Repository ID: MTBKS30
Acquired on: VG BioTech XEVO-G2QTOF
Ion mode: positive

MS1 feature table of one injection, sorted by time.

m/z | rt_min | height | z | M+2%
547.372 | 10.96 | 4.0e2 | - | -
503.349 | 10.96 | 2.3e2 | - | -
416.282 | 10.96 | 2.3e2 | - | -
153.141 | 10.96 | 2.1e2 | - | -
466.417 | 10.96 | 1.7e2 | - | -
377.339 | 10.96 | 1.6e2 | - | -
343.231 | 10.96 | 1.5e2 | - | -
371.256 | 10.97 | 3.9e2 | - | -
421.361 | 10.97 | 3.1e2 | - | -
526.442 | 10.97 | 2.1e2 | - | -
378.350 | 10.97 | 1.6e2 | - | -
269.241 | 10.97 | 1.6e2 | - | -
549.175 | 10.98 | 3.3e2 | - | -
254.157 | 10.98 | 2.0e2 | - | -
460.317 | 10.98 | 2.0e2 | - | -
504.346 | 10.98 | 1.6e2 | - | -
309.213 | 10.98 | 1.5e2 | - | -
263.246 | 10.98 | 1.5e2 | - | -
349.179 | 10.98 | 1.5e2 | - | -
187.124 | 10.98 | 1.5e2 | - | -
679.426 | 10.98 | 1.4e2 | - | -
153.127 | 10.99 | 4.3e2 | - | -
391.284 | 10.99 | 2.7e2 | - | -
195.122 | 10.99 | 1.6e2 | - | -
284.912 | 10.99 | 1.3e2 | - | -
351.194 | 11.02 | 2.0e2 | - | -
136.061 | 11.02 | 1.8e2 | - | -
245.119 | 11.02 | 1.8e2 | - | -
565.136 | 11.02 | 1.4e2 | - | -
282.249 | 11.03 | 2.5e2 | - | -
295.227 | 11.03 | 2.3e2 | - | -
207.163 | 11.03 | 1.9e2 | - | -
268.266 | 11.03 | 1.7e2 | - | -
441.260 | 11.03 | 1.3e2 | - | -
563.189 | 11.04 | 4.2e2 | - | -
268.086 | 11.04 | 3.3e2 | - | -
237.221 | 11.04 | 2.8e2 | - | -
354.407 | 11.04 | 2.7e2 | - | -
284.272 | 11.04 | 2.4e2 | - | -
111.117 | 11.04 | 1.2e2 | - | -
142.097 | 11.06 | 2.5e2 | - | -
255.236 | 11.06 | 2.4e2 | - | -
185.115 | 11.06 | 2.1e2 | - | -
411.215 | 11.06 | 1.9e2 | - | -
102.090 | 11.06 | 1.7e2 | - | -
612.335 | 11.06 | 1.4e2 | - | -
509.179 | 11.06 | 1.3e2 | - | -
235.137 | 11.07 | 2.4e2 | - | -
635.408 | 11.07 | 1.5e2 | - | -
459.329 | 11.07 | 1.3e2 | - | -
542.259 | 11.07 | 1.2e2 | - | -
112.085 | 11.08 | 2.5e2 | - | -
236.145 | 11.08 | 2.0e2 | - | -
590.403 | 11.08 | 1.6e2 | - | -
187.118 | 11.08 | 1.3e2 | - | -
149.020 | 11.10 | 3.0e2 | - | -
198.146 | 11.10 | 1.5e2 | - | -
659.217 | 11.10 | 1.2e2 | - | -
225.168 | 11.11 | 3.1e2 | - | -
268.078 | 11.11 | 2.0e2 | - | -
611.323 | 11.11 | 1.9e2 | - | -
143.125 | 11.11 | 1.7e2 | - | -
567.152 | 11.11 | 1.4e2 | - | -
109.102 | 11.11 | 1.4e2 | - | -
103.956 | 11.11 | 1.2e2 | - | -
397.165 | 11.15 | 2.7e2 | - | -
187.125 | 11.15 | 2.7e2 | - | -
251.184 | 11.15 | 1.9e2 | - | -
279.089 | 11.15 | 1.8e2 | - | -
353.210 | 11.15 | 1.6e2 | - | -
235.181 | 11.16 | 3.3e2 | - | -
102.131 | 11.16 | 3.1e2 | - | -
158.119 | 11.16 | 2.9e2 | - | -
315.244 | 11.16 | 1.3e2 | - | -
207.159 | 11.18 | 2.8e2 | - | -
525.241 | 11.18 | 1.8e2 | - | -
335.208 | 11.18 | 1.6e2 | - | -
591.244 | 11.18 | 1.5e2 | - | -
391.288 | 11.20 | 1.8e2 | - | -
140.107 | 11.20 | 1.4e2 | - | -
225.174 | 11.21 | 3.3e2 | - | -
254.153 | 11.21 | 2.5e2 | - | -
335.189 | 11.21 | 2.1e2 | - | -
499.090 | 11.21 | 1.7e2 | - | -
172.114 | 11.21 | 1.6e2 | - | -
233.072 | 11.21 | 1.5e2 | - | -
151.096 | 11.21 | 1.3e2 | - | -
171.153 | 11.22 | 2.5e2 | - | -
231.100 | 11.22 | 1.9e2 | - | -
279.094 | 11.22 | 1.7e2 | - | -
143.121 | 11.22 | 1.5e2 | - | -
279.228 | 11.22 | 1.3e2 | - | -
112.086 | 11.24 | 2.4e2 | - | -
70.063 | 11.24 | 1.4e2 | - | -
143.127 | 11.25 | 2.5e2 | - | -
153.143 | 11.25 | 1.6e2 | - | -
136.022 | 11.28 | 2.0e2 | - | -
191.959 | 11.28 | 1.8e2 | - | -
184.133 | 11.28 | 1.8e2 | - | -
236.150 | 11.28 | 1.4e2 | - | -
